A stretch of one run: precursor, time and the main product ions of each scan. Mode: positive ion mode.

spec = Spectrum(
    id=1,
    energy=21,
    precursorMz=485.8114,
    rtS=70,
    mass_to_charge=[202.0777, 142.0852, 145.1086, 77.8964],
    I=[100, 17, 15, 15]
)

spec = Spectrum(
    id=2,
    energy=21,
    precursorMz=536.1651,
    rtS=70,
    mass_to_charge=[202.0779, 536.1669, 203.0858, 299.0605, 472.4554, 372.0463, 390.2451, 172.8521],
    I=[100, 65, 28, 27, 17, 15, 15, 14]
)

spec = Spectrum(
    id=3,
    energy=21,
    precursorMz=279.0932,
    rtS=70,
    mass_to_charge=[149.0234, 279.0935, 202.0781, 167.0341, 57.0699, 203.0814],
    I=[100, 56, 51, 32, 13, 8]
)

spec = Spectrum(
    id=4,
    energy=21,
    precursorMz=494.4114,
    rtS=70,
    mass_to_charge=[202.0780, 203.0840, 89.8967, 209.0745, 198.0109, 443.2617, 89.0482, 84.9825],
    I=[100, 22, 22, 22, 19, 19, 18, 18]
)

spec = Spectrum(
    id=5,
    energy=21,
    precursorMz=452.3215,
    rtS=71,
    mass_to_charge=[202.0776, 93.0538, 54.9505, 53.0153, 406.0319],
    I=[100, 18, 16, 16, 14]
)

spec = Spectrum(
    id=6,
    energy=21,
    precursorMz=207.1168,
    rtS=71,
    mass_to_charge=[202.0778, 207.1167, 203.0844, 125.1067, 100.1160, 172.7982, 116.9231, 143.0846, 104.1064],
    I=[100, 77, 29, 25, 25, 23, 22, 21, 21]
)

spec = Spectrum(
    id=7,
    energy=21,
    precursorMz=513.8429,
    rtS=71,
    mass_to_charge=[202.0775, 203.0845, 252.9455, 478.1934, 482.1267, 223.8224, 119.9600, 220.0829, 237.9605, 266.2464],
    I=[100, 16, 15, 15, 14, 14, 14, 14, 13, 12]
)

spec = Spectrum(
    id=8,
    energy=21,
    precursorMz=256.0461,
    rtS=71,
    mass_to_charge=[256.0458, 194.0095, 202.0779, 203.0833, 189.8097, 110.0774, 82.8863],
    I=[100, 87, 49, 11, 10, 8, 8]
)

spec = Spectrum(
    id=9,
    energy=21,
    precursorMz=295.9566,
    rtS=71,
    mass_to_charge=[207.1858, 202.0776, 125.1074, 90.9767, 131.1076, 178.1979, 261.2775, 239.2497, 270.2887, 259.8620, 108.9813],
    I=[100, 71, 39, 35, 16, 16, 16, 15, 15, 14, 13]
)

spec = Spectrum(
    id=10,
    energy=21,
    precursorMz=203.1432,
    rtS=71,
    mass_to_charge=[203.0821, 203.1429, 202.0774, 203.1035, 203.1814],
    I=[100, 7, 5, 4, 1]
)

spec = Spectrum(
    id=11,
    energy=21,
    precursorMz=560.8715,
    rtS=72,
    mass_to_charge=[381.2515, 167.9461, 212.2661, 113.0241],
    I=[100, 90, 76, 73]
)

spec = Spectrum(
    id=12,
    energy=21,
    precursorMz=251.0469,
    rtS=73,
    mass_to_charge=[203.0854, 251.0467, 223.0752, 245.9069, 55.0779],
    I=[100, 82, 20, 12, 11]
)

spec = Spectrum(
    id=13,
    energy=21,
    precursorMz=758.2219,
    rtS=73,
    mass_to_charge=[758.2220, 299.0617, 203.0852, 429.0879, 359.0289, 503.1064, 415.0359, 355.0704, 281.0509, 221.0847, 149.0448, 239.0949, 341.0174, 225.0433, 744.8578, 167.0553, 150.0020, 686.8914, 129.8861, 188.8673, 188.7787],
    I=[100, 33, 23, 18, 16, 13, 12, 12, 11, 7, 7, 6, 5, 4, 3, 3, 3, 2, 2, 2, 2]
)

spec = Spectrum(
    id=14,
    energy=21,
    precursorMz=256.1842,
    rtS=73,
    mass_to_charge=[256.1841, 194.0094, 246.1785, 54.0574, 176.1552, 57.9609],
    I=[100, 10, 2, 2, 1, 1]
)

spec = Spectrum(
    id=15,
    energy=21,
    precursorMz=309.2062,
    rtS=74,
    mass_to_charge=[203.0851, 309.2055, 175.0659, 52.0065, 55.9350],
    I=[100, 31, 11, 11, 11]
)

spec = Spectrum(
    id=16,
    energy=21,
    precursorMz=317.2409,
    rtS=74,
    mass_to_charge=[102.1278, 56.0613, 182.0778, 206.0317],
    I=[100, 34, 33, 32]
)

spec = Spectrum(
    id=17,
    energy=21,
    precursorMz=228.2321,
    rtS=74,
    mass_to_charge=[228.2321, 181.9227, 52.0461, 155.0745, 188.1490, 117.0998, 64.0109, 154.8729],
    I=[100, 7, 7, 7, 6, 6, 6, 5]
)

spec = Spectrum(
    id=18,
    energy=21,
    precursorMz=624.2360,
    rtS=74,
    mass_to_charge=[203.0853, 624.2355, 295.1029, 221.0841, 239.0956, 369.1221, 80.0539],
    I=[100, 38, 31, 22, 18, 17, 14]
)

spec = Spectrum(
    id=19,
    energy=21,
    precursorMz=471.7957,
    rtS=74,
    mass_to_charge=[203.0851, 207.4555, 167.4335, 307.4441, 74.2730, 58.1165, 139.2610, 101.9036, 59.4221, 174.9876, 100.4070, 89.3805],
    I=[100, 19, 19, 19, 18, 17, 17, 16, 16, 16, 15, 15]
)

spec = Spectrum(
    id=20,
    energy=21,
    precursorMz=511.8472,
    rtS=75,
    mass_to_charge=[107.8707, 470.3744, 299.0879, 92.0435],
    I=[100, 99, 90, 82]
)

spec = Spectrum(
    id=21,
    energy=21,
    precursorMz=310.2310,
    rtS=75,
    mass_to_charge=[310.2312, 207.1858, 125.1075, 156.1981, 203.0524, 184.0394, 240.8001, 108.1394, 68.0812],
    I=[100, 44, 15, 14, 14, 12, 12, 12, 12]
)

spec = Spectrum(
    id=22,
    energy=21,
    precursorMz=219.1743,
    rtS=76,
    mass_to_charge=[219.1743, 109.9832, 125.0806, 117.9929],
    I=[100, 5, 5, 5]
)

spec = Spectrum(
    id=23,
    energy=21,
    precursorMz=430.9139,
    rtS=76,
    mass_to_charge=[203.0856, 158.9642, 208.9534, 324.7899, 106.0292, 342.0170, 399.4102],
    I=[100, 60, 22, 17, 17, 16, 15]
)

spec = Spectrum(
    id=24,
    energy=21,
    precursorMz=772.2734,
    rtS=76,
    mass_to_charge=[203.0861, 772.2717, 295.1020, 117.8800, 369.1221, 607.0587, 397.9196, 104.0746, 605.7327, 100.0362, 351.3227, 95.8858],
    I=[100, 45, 20, 19, 18, 18, 18, 17, 17, 16, 16, 15]
)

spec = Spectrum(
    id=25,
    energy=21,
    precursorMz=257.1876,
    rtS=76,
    mass_to_charge=[257.1878, 130.8553, 54.9237, 74.0203],
    I=[100, 11, 11, 10]
)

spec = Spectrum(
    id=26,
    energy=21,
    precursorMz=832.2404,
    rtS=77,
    mass_to_charge=[832.2409, 355.0700, 203.0852, 299.0615, 359.0293, 239.0950, 221.0846, 281.0508, 520.3019, 289.3513, 190.0947, 283.3480, 373.0856, 228.0096, 417.0822, 125.1125],
    I=[100, 64, 39, 30, 16, 15, 14, 8, 7, 7, 7, 7, 6, 6, 6, 6]
)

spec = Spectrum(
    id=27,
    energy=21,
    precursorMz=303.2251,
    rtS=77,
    mass_to_charge=[203.0851, 102.1277, 162.0110, 218.2363, 247.9448],
    I=[100, 38, 21, 19, 16]
)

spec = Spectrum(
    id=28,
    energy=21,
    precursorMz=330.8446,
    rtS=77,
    mass_to_charge=[164.1119, 287.1846, 181.1070, 292.7021, 76.8909, 219.0785],
    I=[100, 96, 95, 93, 86, 81]
)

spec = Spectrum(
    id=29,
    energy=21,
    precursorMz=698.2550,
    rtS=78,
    mass_to_charge=[698.2550, 203.0858, 295.1028, 221.0848, 369.1222, 149.0448, 239.0940, 390.2455, 299.0622, 167.9314, 471.2144],
    I=[100, 81, 39, 35, 25, 23, 23, 15, 15, 15, 14]
)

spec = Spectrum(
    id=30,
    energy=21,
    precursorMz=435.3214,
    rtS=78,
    mass_to_charge=[66.9597, 204.2360, 167.1712, 159.8776, 70.9315],
    I=[100, 95, 92, 88, 80]
)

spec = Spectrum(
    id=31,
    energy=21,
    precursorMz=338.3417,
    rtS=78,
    mass_to_charge=[338.3418, 256.2649, 175.9282, 84.9954, 179.2067, 56.0544, 189.0885],
    I=[100, 11, 10, 10, 10, 9, 8]
)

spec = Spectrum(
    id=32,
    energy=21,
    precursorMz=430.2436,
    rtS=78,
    mass_to_charge=[203.0851, 158.9640, 430.2432, 56.0245, 257.7761, 360.0284, 189.1967, 101.9263],
    I=[100, 46, 29, 20, 20, 20, 19, 18]
)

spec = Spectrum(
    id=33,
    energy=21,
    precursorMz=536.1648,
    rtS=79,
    mass_to_charge=[536.1656, 299.0618, 360.2644, 476.2817, 107.8514, 72.9162, 72.8838, 102.8888, 220.1100, 344.9086, 80.9420],
    I=[100, 73, 60, 54, 48, 46, 45, 42, 42, 41, 40]
)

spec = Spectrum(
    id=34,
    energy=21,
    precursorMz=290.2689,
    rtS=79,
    mass_to_charge=[203.0858, 290.2688, 120.9568, 191.1469, 216.8988, 61.0697],
    I=[100, 62, 16, 16, 15, 14]
)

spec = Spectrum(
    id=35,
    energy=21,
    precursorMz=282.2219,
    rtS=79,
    mass_to_charge=[282.2217, 188.9516, 234.8786, 166.1552, 68.0954],
    I=[100, 23, 22, 21, 20]
)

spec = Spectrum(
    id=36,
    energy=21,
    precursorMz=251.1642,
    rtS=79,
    mass_to_charge=[251.1640, 223.0759, 148.8728, 235.1360, 240.0114, 75.8909],
    I=[100, 30, 17, 16, 16, 15]
)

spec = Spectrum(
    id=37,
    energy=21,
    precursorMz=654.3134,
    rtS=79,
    mass_to_charge=[526.2603, 503.4203, 132.0627, 491.3867],
    I=[100, 97, 91, 90]
)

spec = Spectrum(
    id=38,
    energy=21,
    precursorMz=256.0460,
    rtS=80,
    mass_to_charge=[256.0453, 194.0091, 137.8902],
    I=[100, 71, 8]
)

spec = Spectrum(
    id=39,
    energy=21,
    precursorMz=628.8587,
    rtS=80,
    mass_to_charge=[608.1923, 291.4184, 86.9757, 234.3432, 81.3312],
    I=[100, 99, 98, 91, 83]
)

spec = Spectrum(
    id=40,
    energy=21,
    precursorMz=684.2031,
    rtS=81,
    mass_to_charge=[684.2023, 429.0885, 359.0286, 341.0175, 355.0706, 221.0845, 73.0468, 225.0433, 239.0946, 281.0507, 149.0451, 285.0099, 400.9825, 150.0094, 556.3622, 564.0441],
    I=[100, 41, 22, 18, 17, 11, 9, 9, 7, 6, 6, 4, 4, 4, 3, 3]
)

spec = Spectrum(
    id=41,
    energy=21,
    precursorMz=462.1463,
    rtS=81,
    mass_to_charge=[335.3589, 281.7435, 143.8953, 131.9102, 110.1488, 92.0135],
    I=[100, 99, 98, 95, 94, 87]
)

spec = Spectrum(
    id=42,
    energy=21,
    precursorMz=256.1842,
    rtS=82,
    mass_to_charge=[256.1843, 194.0093, 203.0856, 139.1772, 185.8654],
    I=[100, 14, 11, 2, 2]
)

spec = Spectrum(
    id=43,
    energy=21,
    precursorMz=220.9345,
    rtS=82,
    mass_to_charge=[202.0779, 90.9767, 65.9242, 139.0699, 86.0927, 53.9156],
    I=[100, 75, 24, 24, 21, 20]
)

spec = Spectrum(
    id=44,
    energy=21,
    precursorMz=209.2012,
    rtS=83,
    mass_to_charge=[209.2011, 202.0780, 203.0840, 149.0229, 53.9989, 124.1543],
    I=[100, 11, 3, 2, 2, 2]
)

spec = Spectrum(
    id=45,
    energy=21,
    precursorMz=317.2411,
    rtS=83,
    mass_to_charge=[202.0779, 102.1279, 195.8117, 225.8925, 232.0857, 58.0075, 203.0836, 163.0054],
    I=[100, 88, 30, 29, 29, 27, 27, 26]
)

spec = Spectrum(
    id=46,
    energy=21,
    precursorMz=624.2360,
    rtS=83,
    mass_to_charge=[202.0777, 624.2363, 239.0953, 221.0853, 295.1036, 607.2096, 77.0899, 369.1216, 107.9729, 199.0737, 107.9486, 102.0067, 212.0067, 312.8392, 69.0771, 147.9647, 284.7335],
    I=[100, 57, 45, 40, 36, 24, 24, 22, 20, 20, 19, 19, 19, 19, 19, 18, 17]
)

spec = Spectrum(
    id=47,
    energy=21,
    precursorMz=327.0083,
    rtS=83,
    mass_to_charge=[202.0777, 203.0822, 51.0517, 156.1463, 78.9262, 118.8468, 80.9402],
    I=[100, 29, 25, 24, 22, 22, 22]
)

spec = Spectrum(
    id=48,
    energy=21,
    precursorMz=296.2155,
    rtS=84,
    mass_to_charge=[296.2155, 202.0775, 207.1856, 125.1073, 91.9375, 223.0353, 220.7992, 182.9738],
    I=[100, 42, 39, 22, 7, 7, 7, 7]
)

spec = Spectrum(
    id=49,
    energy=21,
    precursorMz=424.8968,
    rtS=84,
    mass_to_charge=[202.0776, 158.9645, 203.0847, 102.1258, 59.0115, 208.9693, 80.0024],
    I=[100, 39, 22, 20, 19, 18, 17]
)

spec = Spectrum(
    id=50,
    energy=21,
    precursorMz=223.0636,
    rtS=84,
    mass_to_charge=[223.0637, 202.0777, 164.9203, 71.0252, 184.0665, 87.0727, 68.0609, 83.9087],
    I=[100, 87, 23, 17, 17, 17, 16, 15]
)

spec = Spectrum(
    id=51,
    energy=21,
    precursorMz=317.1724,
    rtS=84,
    mass_to_charge=[202.0778, 317.1723, 102.1277, 94.8926, 84.8964, 180.1146],
    I=[100, 44, 43, 24, 22, 20]
)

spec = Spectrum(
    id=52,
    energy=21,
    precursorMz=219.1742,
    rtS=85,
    mass_to_charge=[219.1743, 182.8921, 49.0025, 141.9518],
    I=[100, 5, 5, 5]
)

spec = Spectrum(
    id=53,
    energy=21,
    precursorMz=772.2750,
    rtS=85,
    mass_to_charge=[744.3861, 300.7675, 90.9493, 126.8526, 639.8477, 407.3561, 516.7669, 120.8726],
    I=[100, 97, 85, 83, 78, 77, 76, 75]
)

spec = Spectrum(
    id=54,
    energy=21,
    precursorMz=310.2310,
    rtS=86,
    mass_to_charge=[203.0855, 310.2307, 80.9479, 207.1854, 82.9449, 125.1071, 125.0446, 216.2066, 93.9128, 89.0804, 89.9330],
    I=[100, 89, 38, 33, 24, 24, 13, 12, 12, 11, 11]
)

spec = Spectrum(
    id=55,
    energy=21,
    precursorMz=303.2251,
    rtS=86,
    mass_to_charge=[234.9875, 152.1838, 103.9578, 139.9199],
    I=[100, 78, 77, 71]
)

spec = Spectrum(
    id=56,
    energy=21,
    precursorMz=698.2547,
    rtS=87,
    mass_to_charge=[698.2570, 369.1221, 295.1034, 221.0842, 239.0949, 299.0622, 80.9478, 379.2270, 626.2722, 78.9394, 232.2070, 496.2804],
    I=[100, 59, 44, 41, 39, 30, 29, 20, 18, 18, 18, 18]
)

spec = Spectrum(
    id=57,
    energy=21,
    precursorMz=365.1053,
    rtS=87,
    mass_to_charge=[365.1055, 80.9479, 306.7649, 248.8061, 258.8085, 101.8604, 349.9669, 247.0652, 223.0128, 323.7529, 248.1959],
    I=[100, 16, 8, 8, 7, 7, 7, 6, 6, 6, 5]
)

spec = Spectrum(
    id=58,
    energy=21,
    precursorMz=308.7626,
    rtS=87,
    mass_to_charge=[80.9479, 308.7631, 184.2246, 58.0217, 247.1341, 112.1318, 58.0121, 67.0981],
    I=[100, 45, 15, 15, 14, 14, 14, 13]
)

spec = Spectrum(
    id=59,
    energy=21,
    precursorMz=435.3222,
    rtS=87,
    mass_to_charge=[80.9479, 82.9449, 217.0451, 238.9437, 77.0638, 143.8303],
    I=[100, 97, 79, 79, 78, 78]
)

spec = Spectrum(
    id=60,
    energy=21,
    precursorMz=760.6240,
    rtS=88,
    mass_to_charge=[203.0854, 299.0623, 301.0598, 300.0625, 281.0518, 431.0878, 361.0262, 505.1066, 546.6105, 239.0953, 149.0449, 167.0558, 548.6087, 417.0354, 355.0699, 356.0703, 430.6955, 415.0409, 357.0672, 359.0279, 225.0428, 733.6400],
    I=[100, 74, 54, 49, 45, 45, 45, 39, 36, 35, 34, 33, 33, 33, 33, 30, 29, 27, 27, 25, 24, 23]
)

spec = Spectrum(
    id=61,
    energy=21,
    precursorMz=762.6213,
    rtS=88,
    mass_to_charge=[548.6102, 80.9479, 430.6960, 561.3558, 236.8670, 724.2742, 121.1001, 469.0321, 447.3673, 717.0081, 117.1134, 202.1286, 84.9642, 240.2913],
    I=[100, 51, 41, 34, 34, 32, 32, 32, 32, 32, 28, 28, 28, 27]
)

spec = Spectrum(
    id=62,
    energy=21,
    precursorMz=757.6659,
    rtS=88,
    mass_to_charge=[299.0616, 359.0275, 415.0369, 281.0511, 429.0892, 341.0183, 355.0697, 503.1079, 221.0848, 239.0944, 149.0446, 488.9415, 285.0091, 560.0458, 225.0442, 288.8513, 341.8188],
    I=[100, 57, 47, 43, 37, 36, 34, 33, 24, 22, 17, 14, 14, 13, 13, 12, 11]
)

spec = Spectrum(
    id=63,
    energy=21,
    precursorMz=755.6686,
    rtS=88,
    mass_to_charge=[249.5717, 544.7314, 178.3170, 80.4987, 134.7160, 176.8042],
    I=[100, 97, 87, 86, 83, 83]
)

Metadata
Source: Homo sapiens; human cytomegalovirus
Instrument: Thermo Orbitrap Exploris 240
Method: positive mode, reversed phase C18
Time: 72 hours post infection
Treatment: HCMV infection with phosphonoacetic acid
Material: cultured primary fibroblast cells
Dose: 100 ug/mL
Strain: primary human foreskin fibroblasts (HFF)
Title: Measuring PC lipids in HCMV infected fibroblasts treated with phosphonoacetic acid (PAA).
